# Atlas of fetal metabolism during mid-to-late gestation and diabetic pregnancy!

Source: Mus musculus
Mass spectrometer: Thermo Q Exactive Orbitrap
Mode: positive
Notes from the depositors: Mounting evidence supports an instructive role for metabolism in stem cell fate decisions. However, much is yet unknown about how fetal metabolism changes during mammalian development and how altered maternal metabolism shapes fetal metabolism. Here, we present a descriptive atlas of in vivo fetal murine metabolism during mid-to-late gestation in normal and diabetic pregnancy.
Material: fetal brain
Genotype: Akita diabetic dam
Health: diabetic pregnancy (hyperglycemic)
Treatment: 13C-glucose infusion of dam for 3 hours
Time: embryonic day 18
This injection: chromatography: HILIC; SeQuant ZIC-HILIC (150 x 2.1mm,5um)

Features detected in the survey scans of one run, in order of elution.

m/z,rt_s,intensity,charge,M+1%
452.3936,1515,3.6e3,-,-
194.1288,1515,3.5e3,-,-
212.0154,1519,2.8e4,-,-
408.3673,1519,3.9e3,-,-
361.1745,1519,3.7e3,-,-
304.2990,1522,1.3e4,-,-
171.1200,1522,7.4e3,-,-
280.1535,1522,4.4e3,-,-
366.2094,1522,4.0e3,-,-
171.2080,1522,3.7e3,-,-
170.1541,1522,3.3e3,-,-
171.1734,1526,1.1e4,-,-
239.0404,1526,5.5e3,-,-
258.2056,1526,4.4e3,-,-
239.1484,1530,6.3e3,-,-
136.1119,1530,3.8e3,-,-
190.1435,1530,3.5e3,-,-
234.0904,1530,3.4e3,-,-
212.0600,1533,3.2e4,-,-
171.0885,1533,1.2e4,-,-
112.0507,1533,4.1e3,-,-
193.1430,1533,4.0e3,-,-
209.1531,1533,3.9e3,-,-
155.0812,1533,3.6e3,-,-
137.0247,1533,3.4e3,-,-
201.1482,1537,3.6e3,-,-
228.2681,1540,7.4e3,-,-
242.2833,1540,3.8e3,-,-
247.2260,1540,3.7e3,-,-
331.1853,1544,4.2e3,-,-
202.2162,1547,2.4e4,-,-
198.1488,1547,3.4e3,-,-
212.1744,1551,3.4e4,-,-
212.0505,1551,9.0e3,-,-
141.0656,1551,3.4e3,-,-
538.0115,1555,4.0e3,-,-
380.3358,1555,4.0e3,-,-
138.0547,1555,3.7e3,-,-
212.0809,1558,1.0e4,-,-
194.1539,1562,5.3e3,-,-
87.0445,1566,3.8e3,-,-
140.0704,1569,4.1e3,-,-
422.1834,1569,4.1e3,-,-
127.0753,1569,3.8e3,-,-
212.0125,1573,4.3e4,-,-
212.1797,1573,1.7e4,-,-
104.0427,1573,4.9e3,-,-
299.1595,1573,3.8e3,-,-
226.0974,1573,3.6e3,-,-
380.1900,1573,3.5e3,-,-
171.1736,1576,1.4e4,-,-
171.0550,1576,8.9e3,-,-
200.2369,1576,7.2e3,-,-
171.1048,1576,6.3e3,-,-
204.0862,1576,4.4e3,-,-
89.0714,1576,4.0e3,-,-
179.1177,1576,3.8e3,-,-
213.1954,1580,6.8e3,-,-
214.2524,1580,5.2e3,-,-
199.0965,1580,4.3e3,-,-
212.1362,1583,1.2e4,-,-
214.2163,1583,6.2e3,-,-
327.1695,1583,3.8e3,-,-
158.1901,1587,3.1e4,-,-
212.0632,1587,2.8e4,-,-
171.0904,1587,8.7e3,-,-
171.1203,1587,8.1e3,-,-
174.1850,1587,6.3e3,-,-
181.1220,1587,4.8e3,-,-
243.1947,1587,4.4e3,-,-
209.0597,1587,3.8e3,-,-
343.2047,1591,6.3e3,-,-
104.0592,1591,5.9e3,-,-
211.0963,1591,4.5e3,-,-
410.1830,1591,4.3e3,-,-
285.1799,1591,4.3e3,-,-
468.3883,1591,3.9e3,-,-
87.0445,1591,3.9e3,-,-
155.0812,1591,3.8e3,-,-
486.2799,1591,3.7e3,-,-
153.0505,1591,3.7e3,-,-
186.2214,1594,4.0e4,1,14
139.0752,1594,4.6e3,-,-
164.1361,1594,4.5e3,-,-
268.1031,1594,4.0e3,-,-
112.0507,1594,4.0e3,-,-
82.0531,1594,3.9e3,-,-
193.1431,1594,3.6e3,-,-
245.2102,1598,4.2e3,-,-
194.1290,1598,4.2e3,-,-
89.0714,1601,4.4e3,-,-
212.0136,1608,4.8e4,-,-
239.0410,1608,4.6e3,-,-
179.1063,1608,4.2e3,-,-
215.1385,1608,3.8e3,-,-
460.0337,1612,3.9e3,-,-
212.1083,1619,1.2e4,-,-
171.1201,1619,7.4e3,-,-
260.1486,1619,3.7e3,-,-
212.0599,1622,4.4e4,-,-
212.1740,1622,3.7e4,-,-
152.0703,1622,4.4e3,-,-
201.1482,1622,4.3e3,-,-
150.0759,1622,4.2e3,-,-
266.9141,1622,4.0e3,-,-
239.2365,1626,5.6e3,-,-
171.1235,1626,4.2e3,-,-
141.0507,1626,4.0e3,-,-
212.1304,1630,3.8e4,-,-
212.0751,1630,7.8e3,-,-
239.1485,1630,6.6e3,-,-
118.1001,1630,4.9e3,-,-
118.0722,1630,4.1e3,-,-
247.2261,1630,4.0e3,-,-
104.0823,1633,5.3e3,-,-
288.1951,1633,4.6e3,-,-
170.0810,1633,4.5e3,-,-
309.1801,1633,4.1e3,-,-
254.1494,1633,3.8e3,-,-
316.2837,1633,3.4e3,-,-
333.1884,1637,3.8e3,-,-
212.1381,1647,1.4e4,-,-
216.2319,1650,4.2e3,-,-
226.1592,1650,4.0e3,-,-
91.0547,1650,3.8e3,-,-
262.9428,1650,3.7e3,-,-
129.0910,1650,3.3e3,-,-
212.0640,1661,2.7e4,-,-
287.2210,1661,3.4e3,-,-
